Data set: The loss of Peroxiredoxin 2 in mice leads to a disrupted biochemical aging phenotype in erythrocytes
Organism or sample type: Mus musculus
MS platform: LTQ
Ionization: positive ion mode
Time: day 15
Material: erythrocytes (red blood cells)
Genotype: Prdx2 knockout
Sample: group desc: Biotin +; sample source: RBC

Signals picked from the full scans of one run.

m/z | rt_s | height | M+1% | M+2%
454.9 | 230 | 6.8e3 | - | -
441.0 | 231 | 6.8e3 | - | -
463.3 | 231 | 6.6e3 | - | -
100.2 | 231 | 2.1e4 | - | -
125.2 | 231 | 1.3e4 | - | -
806.1 | 231 | 6.1e3 | - | -
243.1 | 232 | 1.6e4 | - | -
312.1 | 232 | 1.2e4 | - | -
126.2 | 232 | 8.0e3 | - | -
343.2 | 232 | 7.9e3 | - | -
442.1 | 232 | 6.1e3 | - | -
469.5 | 232 | 9.8e3 | 35 | -
805.5 | 232 | 7.5e3 | - | -
467.3 | 233 | 2.7e4 | 22 | -
474.4 | 233 | 2.3e4 | 30 | -
465.8 | 233 | 1.1e4 | - | -
154.2 | 233 | 1.1e4 | - | -
459.2 | 233 | 7.5e3 | - | -
518.1 | 233 | 6.3e3 | - | -
228.0 | 233 | 1.9e4 | - | -
413.3 | 233 | 1.1e4 | - | -
370.2 | 234 | 9.3e3 | - | -
336.2 | 234 | 8.4e3 | - | -
353.2 | 234 | 6.8e3 | - | -
436.2 | 234 | 6.5e3 | - | -
309.0 | 235 | 7.0e3 | - | -
411.2 | 235 | 5.6e4 | - | -
211.1 | 235 | 3.6e4 | - | -
489.3 | 235 | 2.6e4 | 26 | -
242.1 | 235 | 2.5e4 | - | -
189.1 | 235 | 2.4e4 | - | -
306.1 | 235 | 1.2e4 | - | -
481.1 | 235 | 6.4e3 | - | -
425.3 | 236 | 7.3e3 | - | -
400.5 | 236 | 6.8e3 | - | -
327.2 | 236 | 1.5e4 | - | -
496.1 | 236 | 1.2e4 | 31 | -
305.1 | 236 | 8.7e3 | - | -
303.2 | 236 | 3.4e4 | - | -
326.2 | 236 | 2.9e4 | - | -
304.1 | 236 | 2.0e4 | - | -
322.1 | 236 | 1.5e4 | - | -
388.3 | 236 | 9.3e3 | - | -
432.1 | 236 | 6.5e3 | - | -
320.0 | 237 | 4.1e4 | - | -
302.1 | 237 | 3.8e4 | - | -
321.0 | 237 | 3.5e4 | - | -
412.3 | 237 | 2.3e4 | - | -
318.1 | 237 | 2.1e4 | - | -
405.1 | 237 | 9.8e3 | - | -
386.3 | 237 | 9.1e3 | - | -
406.2 | 237 | 8.6e3 | - | -
371.2 | 237 | 8.3e3 | - | -
387.3 | 237 | 8.1e3 | - | -
333.2 | 237 | 7.0e3 | - | -
625.2 | 237 | 6.5e3 | - | -
434.2 | 237 | 1.2e4 | - | -
403.3 | 237 | 7.9e3 | - | -
338.3 | 237 | 7.3e3 | - | -
456.1 | 237 | 6.0e3 | - | -
190.1 | 238 | 4.1e4 | - | -
390.4 | 238 | 7.2e3 | - | -
446.0 | 238 | 7.2e3 | 48 | -
494.2 | 238 | 6.6e3 | - | -
511.5 | 238 | 3.1e4 | 11 | 19
227.1 | 238 | 2.9e4 | - | -
222.0 | 238 | 2.7e4 | - | -
519.1 | 238 | 1.0e4 | - | -
502.8 | 238 | 9.4e3 | - | -
308.4 | 238 | 9.2e3 | - | -
350.6 | 238 | 6.4e3 | - | -
471.1 | 239 | 4.1e4 | 32 | 13
518.4 | 239 | 1.9e4 | - | -
503.4 | 239 | 6.2e3 | - | -
377.2 | 239 | 7.0e3 | - | -
416.1 | 239 | 6.1e3 | - | -
400.2 | 239 | 7.3e3 | - | -
428.0 | 239 | 6.8e3 | - | -
805.0 | 239 | 6.8e3 | - | -
810.8 | 240 | 2.0e4 | - | -
333.1 | 240 | 1.5e4 | - | -
337.0 | 240 | 9.7e3 | - | -
389.3 | 240 | 9.4e3 | - | -
347.4 | 240 | 6.7e3 | - | -
230.1 | 240 | 3.0e4 | - | -
533.3 | 240 | 2.6e4 | 30 | -
400.4 | 240 | 8.6e3 | - | -
540.3 | 241 | 1.9e4 | - | -
409.9 | 241 | 1.7e4 | - | -
331.1 | 241 | 1.7e4 | - | -
541.0 | 241 | 1.1e4 | - | -
524.8 | 241 | 9.2e3 | 56 | -
536.0 | 241 | 9.2e3 | - | -
561.8 | 241 | 8.6e3 | - | -
309.0 | 241 | 6.4e3 | - | -
410.8 | 241 | 3.2e4 | - | -
248.1 | 241 | 1.4e4 | - | -
532.0 | 241 | 7.4e3 | - | -
436.0 | 241 | 1.1e4 | - | -
372.2 | 241 | 6.6e3 | - | -
